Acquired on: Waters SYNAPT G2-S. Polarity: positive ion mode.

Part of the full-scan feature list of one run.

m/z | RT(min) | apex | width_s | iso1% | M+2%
396.8850 | 0.14 | 2.1e3 | 9 | - | -
416.8411 | 0.16 | 2.5e3 | 10 | - | -
136.0356 | 0.16 | 1.6e3 | 8 | - | -
224.9664 | 0.17 | 1.7e3 | 8 | - | -
279.1592 | 0.21 | 1.6e3 | 6 | - | -
172.9536 | 0.21 | 1.4e3 | 5 | - | -
356.8641 | 0.23 | 1.7e3 | 7 | - | -
238.8865 | 0.24 | 2.6e3 | 9 | - | -
404.8734 | 0.24 | 1.8e3 | 7 | - | -
224.9393 | 0.24 | 1.4e3 | 8 | - | -
850.5531 | 0.29 | 7.8e4 | 6 | 45 | 22
876.5669 | 0.29 | 5.1e4 | 6 | 50 | -
822.5234 | 0.29 | 3.9e4 | 6 | 44 | -
848.5381 | 0.29 | 3.8e4 | 6 | 49 | -
874.5524 | 0.29 | 1.6e4 | 4 | 52 | -
898.5521 | 0.29 | 1.5e4 | 4 | - | -
896.5374 | 0.29 | 1.0e4 | 6 | - | -
881.7554 | 0.29 | 6.0e3 | 4 | - | -
836.5738 | 0.29 | 4.9e3 | 4 | - | -
798.5392 | 0.31 | 2.3e4 | 13 | - | -
796.5234 | 0.31 | 1.8e4 | 11 | 55 | -
872.5387 | 0.31 | 1.1e4 | 4 | - | -
900.5635 | 0.31 | 1.1e4 | 4 | - | -
445.1199 | 0.31 | 9.8e3 | 7 | - | -
323.2253 | 0.33 | 3.0e4 | 7 | - | -
728.5202 | 0.33 | 1.4e4 | 12 | - | -
844.5326 | 0.33 | 9.3e3 | 8 | - | -
825.5559 | 0.33 | 8.9e3 | 9 | - | -
371.1016 | 0.33 | 8.6e3 | 6 | - | -
321.2100 | 0.36 | 4.1e4 | 15 | 21 | -
293.1779 | 0.36 | 2.5e4 | 16 | - | -
815.5752 | 0.36 | 1.7e4 | 11 | - | -
355.0703 | 0.36 | 1.2e4 | 10 | - | -
309.1513 | 0.36 | 9.4e3 | 16 | - | -
630.6173 | 0.36 | 8.6e3 | 7 | - | -
130.1594 | 0.38 | 1.3e5 | 10 | 10 | -
441.2974 | 0.38 | 1.0e5 | 9 | 29 | -
768.5499 | 0.38 | 8.7e4 | 9 | 52 | -
794.5634 | 0.38 | 5.5e4 | 8 | 46 | -
313.2739 | 0.38 | 4.7e4 | 16 | 22 | -
790.5360 | 0.38 | 4.4e4 | 9 | 59 | -
617.5109 | 0.38 | 4.2e4 | 10 | 39 | 24
455.3135 | 0.38 | 3.5e4 | 10 | 32 | -
338.3421 | 0.38 | 2.9e4 | 13 | - | -
337.1827 | 0.38 | 2.6e4 | 15 | - | -
137.0462 | 0.38 | 2.4e4 | 12 | - | -
419.3151 | 0.38 | 2.2e4 | 8 | - | -
722.5107 | 0.38 | 2.1e4 | 9 | - | -
469.3284 | 0.38 | 2.0e4 | 10 | - | -
643.5265 | 0.38 | 1.9e4 | 10 | - | -
651.5326 | 0.38 | 1.7e4 | 9 | - | -
549.4867 | 0.38 | 1.6e4 | 10 | - | -
591.4945 | 0.38 | 1.6e4 | 13 | - | -
423.7683 | 0.38 | 1.5e4 | 11 | - | -
704.5623 | 0.38 | 1.5e4 | 8 | - | -
822.5988 | 0.38 | 1.5e4 | 8 | - | -
416.7791 | 0.38 | 1.4e4 | 10 | 66 | -
551.5023 | 0.38 | 1.4e4 | 11 | - | -
799.5432 | 0.38 | 1.3e4 | 12 | 81 | -
605.5475 | 0.38 | 1.3e4 | 9 | - | -
738.5063 | 0.38 | 1.2e4 | 9 | - | -
649.5165 | 0.38 | 1.2e4 | 9 | - | -
762.5369 | 0.38 | 1.0e4 | 7 | - | -
645.5410 | 0.38 | 9.9e3 | 5 | - | -
395.7562 | 0.38 | 9.8e3 | 10 | - | -
275.1633 | 0.38 | 9.7e3 | 13 | - | -
629.5485 | 0.38 | 9.7e3 | 6 | - | -
433.3307 | 0.38 | 9.4e3 | 4 | - | -
633.4833 | 0.38 | 8.7e3 | 14 | - | -
423.2660 | 0.38 | 7.7e3 | 9 | - | -
760.5840 | 0.40 | 2.1e6 | 8 | 43 | 12
786.5997 | 0.40 | 1.5e6 | 8 | 46 | 21
758.5687 | 0.40 | 7.9e5 | 8 | 45 | -
732.5533 | 0.40 | 7.2e5 | 8 | 43 | 26
808.5832 | 0.40 | 5.0e5 | 9 | 46 | -
782.5674 | 0.40 | 4.0e5 | 9 | 46 | -
784.5831 | 0.40 | 4.0e5 | 8 | 45 | -
794.6037 | 0.40 | 3.8e5 | 7 | 45 | -
768.5879 | 0.40 | 3.5e5 | 8 | 44 | -
792.5889 | 0.40 | 3.2e5 | 7 | 49 | -
746.6038 | 0.40 | 2.9e5 | 9 | 42 | 13
550.6282 | 0.40 | 2.7e5 | 7 | 43 | 9
806.5682 | 0.40 | 2.7e5 | 9 | 49 | -
810.5974 | 0.40 | 2.6e5 | 9 | 43 | -
832.5837 | 0.40 | 2.4e5 | 8 | 52 | -
834.5979 | 0.40 | 1.8e5 | 8 | 45 | -
718.5730 | 0.40 | 1.8e5 | 8 | 42 | -
750.5417 | 0.40 | 1.7e5 | 9 | 49 | -
780.5520 | 0.40 | 1.5e5 | 10 | 47 | -
184.0736 | 0.40 | 1.4e5 | 7 | - | -
752.5565 | 0.40 | 1.3e5 | 9 | 44 | -
770.6014 | 0.40 | 1.3e5 | 8 | 38 | -
746.5670 | 0.40 | 1.1e5 | 9 | 49 | 19
744.5539 | 0.40 | 1.1e5 | 9 | 50 | -
820.6188 | 0.40 | 1.1e5 | 7 | 48 | -
818.6039 | 0.40 | 1.1e5 | 9 | 57 | -
748.5267 | 0.40 | 1.0e5 | 9 | 52 | -
766.5733 | 0.40 | 1.0e5 | 8 | 47 | -
706.5371 | 0.40 | 1.0e5 | 8 | 47 | 14
772.5851 | 0.40 | 9.8e4 | 8 | 49 | -
136.0622 | 0.40 | 9.5e4 | 9 | - | -
744.5894 | 0.40 | 9.4e4 | 8 | 49 | -
812.6125 | 0.40 | 9.3e4 | 9 | 43 | -
724.5263 | 0.40 | 9.0e4 | 9 | 53 | -
720.5872 | 0.40 | 8.8e4 | 9 | 36 | 11
836.6126 | 0.40 | 8.7e4 | 9 | 45 | 29
668.6176 | 0.40 | 8.4e4 | 7 | 45 | 19
766.5369 | 0.40 | 8.1e4 | 9 | 46 | -
754.5363 | 0.40 | 8.0e4 | 12 | 47 | -
814.6297 | 0.40 | 8.0e4 | 8 | 52 | 20
756.5510 | 0.40 | 7.7e4 | 9 | 44 | -
830.5664 | 0.40 | 7.7e4 | 10 | 53 | -
730.5375 | 0.40 | 7.7e4 | 8 | 52 | -
663.4536 | 0.40 | 7.4e4 | 8 | 50 | 19
685.4350 | 0.40 | 7.0e4 | 8 | 50 | 16
792.5498 | 0.40 | 6.3e4 | 9 | 52 | -
804.5521 | 0.40 | 6.2e4 | 10 | 55 | -
854.5672 | 0.40 | 6.1e4 | 9 | 59 | -
856.5816 | 0.40 | 6.1e4 | 9 | 52 | -
726.5405 | 0.40 | 6.0e4 | 9 | 44 | 22
718.5361 | 0.40 | 5.8e4 | 9 | 52 | -
774.5990 | 0.40 | 5.7e4 | 9 | 46 | -
772.6214 | 0.40 | 5.7e4 | 9 | 48 | -
776.5572 | 0.40 | 5.5e4 | 9 | 57 | -
790.5737 | 0.40 | 5.3e4 | 10 | 55 | -
704.5220 | 0.40 | 4.7e4 | 8 | 57 | -
822.6333 | 0.40 | 4.5e4 | 8 | 44 | 30
778.5733 | 0.40 | 4.5e4 | 9 | 51 | -
774.5415 | 0.40 | 4.5e4 | 9 | 60 | -
816.5863 | 0.40 | 4.4e4 | 10 | 55 | -
694.6334 | 0.40 | 4.3e4 | 7 | 46 | -
399.7693 | 0.40 | 3.9e4 | 12 | 55 | -
692.5575 | 0.40 | 3.9e4 | 8 | 42 | -
413.2683 | 0.40 | 3.9e4 | 15 | - | -
800.6155 | 0.40 | 3.9e4 | 9 | 58 | 25
754.5736 | 0.40 | 3.8e4 | 9 | 41 | -
740.5221 | 0.40 | 3.5e4 | 9 | 50 | -
666.6026 | 0.40 | 3.5e4 | 7 | 42 | -
577.5180 | 0.40 | 3.4e4 | 11 | 44 | -
640.5866 | 0.40 | 3.3e4 | 8 | 48 | -
764.5219 | 0.40 | 3.2e4 | 9 | 58 | -
716.5227 | 0.40 | 3.1e4 | 9 | 58 | -
828.5510 | 0.40 | 3.1e4 | 11 | 62 | -
522.5969 | 0.40 | 3.0e4 | 7 | 40 | -
603.5334 | 0.40 | 2.9e4 | 10 | 50 | -
858.5955 | 0.40 | 2.9e4 | 9 | 60 | -
742.5365 | 0.40 | 2.8e4 | 8 | 50 | -
504.3447 | 0.40 | 2.8e4 | 12 | 44 | -
778.5360 | 0.40 | 2.7e4 | 9 | 57 | -
478.3284 | 0.40 | 2.6e4 | 12 | 35 | -
449.3754 | 0.40 | 2.5e4 | 8 | 40 | -
772.5242 | 0.40 | 2.4e4 | 10 | 47 | -
716.5584 | 0.40 | 2.2e4 | 9 | 52 | -
774.6366 | 0.40 | 2.2e4 | 8 | - | -
878.5679 | 0.40 | 2.2e4 | 12 | 51 | -
880.5829 | 0.40 | 2.2e4 | 8 | 59 | -
780.5924 | 0.40 | 2.2e4 | 8 | 55 | -
398.7617 | 0.40 | 2.2e4 | 12 | 47 | -
860.6132 | 0.40 | 2.0e4 | 8 | 67 | -
742.5734 | 0.40 | 1.9e4 | 9 | 50 | -
885.3674 | 0.40 | 1.9e4 | 9 | 57 | -
385.7540 | 0.40 | 1.9e4 | 12 | 60 | -
770.5100 | 0.40 | 1.8e4 | 12 | 66 | -
575.5023 | 0.40 | 1.7e4 | 10 | - | -
764.5603 | 0.40 | 1.7e4 | 8 | 73 | -
882.5971 | 0.40 | 1.6e4 | 7 | - | -
481.4010 | 0.40 | 1.6e4 | 8 | - | -
678.5058 | 0.40 | 1.6e4 | 8 | 70 | -
409.3820 | 0.40 | 1.6e4 | 5 | - | -
627.5328 | 0.40 | 1.5e4 | 9 | - | -
692.6177 | 0.40 | 1.5e4 | 5 | - | -
427.3927 | 0.40 | 1.5e4 | 6 | - | -
690.5068 | 0.40 | 1.5e4 | 8 | - | -
862.6295 | 0.40 | 1.5e4 | 8 | - | -
788.5198 | 0.40 | 1.4e4 | 8 | - | -
612.5521 | 0.40 | 1.4e4 | 4 | - | -
411.7684 | 0.40 | 1.4e4 | 10 | - | -
439.2025 | 0.40 | 1.3e4 | 9 | - | -
364.2608 | 0.40 | 1.2e4 | 7 | - | -
690.5428 | 0.40 | 1.2e4 | 8 | - | -
563.4641 | 0.40 | 1.2e4 | 9 | - | -
394.7486 | 0.40 | 1.2e4 | 11 | - | -
625.5173 | 0.40 | 1.2e4 | 8 | - | -
691.5106 | 0.40 | 1.2e4 | 4 | - | -
403.7721 | 0.40 | 1.2e4 | 10 | - | -
521.4079 | 0.40 | 1.2e4 | 7 | - | -
803.5431 | 0.40 | 1.2e4 | 8 | - | -
520.5087 | 0.40 | 1.2e4 | 8 | - | -
283.2632 | 0.40 | 1.2e4 | 10 | - | -
311.2947 | 0.40 | 1.2e4 | 10 | - | -
611.5389 | 0.40 | 1.1e4 | 8 | - | -
701.4086 | 0.40 | 1.1e4 | 7 | - | -
842.6019 | 0.40 | 1.1e4 | 10 | - | -
523.4718 | 0.40 | 1.1e4 | 8 | - | -
693.5247 | 0.40 | 1.0e4 | 6 | - | -
738.5430 | 0.40 | 1.0e4 | 7 | - | -
609.5222 | 0.40 | 1.0e4 | 6 | - | -
654.6026 | 0.40 | 9.9e3 | 4 | - | -
601.5177 | 0.40 | 9.6e3 | 8 | - | -
385.2741 | 0.40 | 9.4e3 | 6 | - | -
